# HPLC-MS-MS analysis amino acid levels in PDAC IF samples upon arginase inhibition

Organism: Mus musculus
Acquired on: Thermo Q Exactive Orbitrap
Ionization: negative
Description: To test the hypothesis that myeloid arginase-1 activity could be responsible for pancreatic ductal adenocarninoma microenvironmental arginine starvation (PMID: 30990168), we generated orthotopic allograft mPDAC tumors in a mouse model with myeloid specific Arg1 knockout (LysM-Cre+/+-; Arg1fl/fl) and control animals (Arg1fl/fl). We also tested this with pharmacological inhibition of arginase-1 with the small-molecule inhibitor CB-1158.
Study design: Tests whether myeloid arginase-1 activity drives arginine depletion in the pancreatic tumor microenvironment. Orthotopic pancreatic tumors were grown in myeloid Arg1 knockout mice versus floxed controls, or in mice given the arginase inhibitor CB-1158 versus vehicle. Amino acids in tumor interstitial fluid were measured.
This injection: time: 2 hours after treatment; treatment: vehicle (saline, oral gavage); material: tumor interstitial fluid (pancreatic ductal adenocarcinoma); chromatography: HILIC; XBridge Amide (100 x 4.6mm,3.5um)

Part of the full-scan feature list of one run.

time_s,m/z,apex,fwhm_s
336,188.0718,6.4e5,12
336,309.0617,2.1e5,12
336,332.0592,8.4e4,10
336,299.0522,6.3e4,13
336,356.1039,5.8e4,13
336,250.9816,4.9e4,19
336,117.9968,4.8e4,15
336,383.0028,3.8e4,30
336,124.9983,3.4e4,16
336,125.0247,2.8e4,43
336,397.2285,2.4e4,7
337,464.3151,2.1e5,10
337,347.0260,1.3e5,29
337,391.2858,8.5e4,15
337,116.0517,8.3e4,25
337,169.8777,7.9e4,23
337,335.0906,6.0e4,23
337,208.9758,6.0e4,30
337,420.1695,5.1e4,10
337,391.9778,5.0e4,29
337,223.1705,3.2e4,29
337,299.1138,2.9e4,19
337,146.0459,2.3e4,9
337,125.0517,2.1e4,10
337,86.0251,1.9e4,16
337,210.9725,1.8e4,10
337,156.9375,1.8e4,15
337,337.0876,1.8e4,16
339,236.0048,4.3e5,30
339,175.0977,8.2e4,22
339,259.0224,7.0e4,28
339,156.9978,6.3e4,16
339,451.3067,6.3e4,16
339,287.0020,6.2e4,20
339,418.1716,5.8e4,10
339,465.2862,4.2e4,7
339,211.0014,3.2e4,10
339,129.0304,3.0e4,9
339,254.0154,2.5e4,27
339,208.9992,2.5e4,23
339,217.0118,2.4e4,20
339,241.1060,2.2e4,7
340,156.9854,4.3e4,10
340,421.2173,4.2e4,9
340,209.1181,4.2e4,12
340,385.1727,2.9e4,17
340,228.2052,2.7e4,30
340,146.9856,2.6e4,13
340,192.0667,2.4e4,13
340,112.9994,2.3e4,18
340,104.0353,2.3e4,30
340,97.0406,2.3e4,32
340,407.2025,2.0e4,13
340,255.2469,1.8e4,12
342,311.2229,3.6e5,13
342,333.1194,2.6e5,12
342,462.2993,2.0e5,10
342,419.2210,1.3e5,10
342,197.0317,3.3e4,13
342,99.0451,3.0e4,45
342,293.1758,2.9e4,23
342,119.0316,2.5e4,16
342,142.0874,2.4e4,12
342,481.2209,2.0e4,9
342,255.2190,1.8e4,11
343,219.0146,2.7e5,35
343,405.2054,7.6e4,16
343,329.2336,7.0e4,14
343,159.0300,6.0e4,16
343,138.0197,5.8e4,29
343,187.0613,5.2e4,14
343,186.0561,4.5e4,13
343,173.0457,4.2e4,22
343,277.0071,2.4e4,20
343,189.1133,2.3e4,11
343,159.0858,2.1e4,22
345,197.0223,2.4e5,13
345,293.0547,2.0e5,13
345,199.0193,8.0e4,10
345,460.2839,6.1e4,7
345,169.0871,5.4e4,47
345,208.9942,4.9e4,29
345,192.0827,4.9e4,20
345,175.0613,3.7e4,14
345,176.0717,3.0e4,7
345,365.0367,2.5e4,10
345,185.0457,2.1e4,20
346,393.2780,7.2e5,6
346,436.2839,6.6e5,9
346,303.2330,5.2e5,19
346,263.0407,1.8e5,16
346,161.0456,1.6e5,23
346,365.2468,9.9e4,6
346,327.2332,8.8e4,7
346,295.0526,5.4e4,10
346,374.1460,5.3e4,6
346,403.3071,5.2e4,9
346,156.9840,4.6e4,36
346,143.0462,4.0e4,10
346,277.2174,3.9e4,43
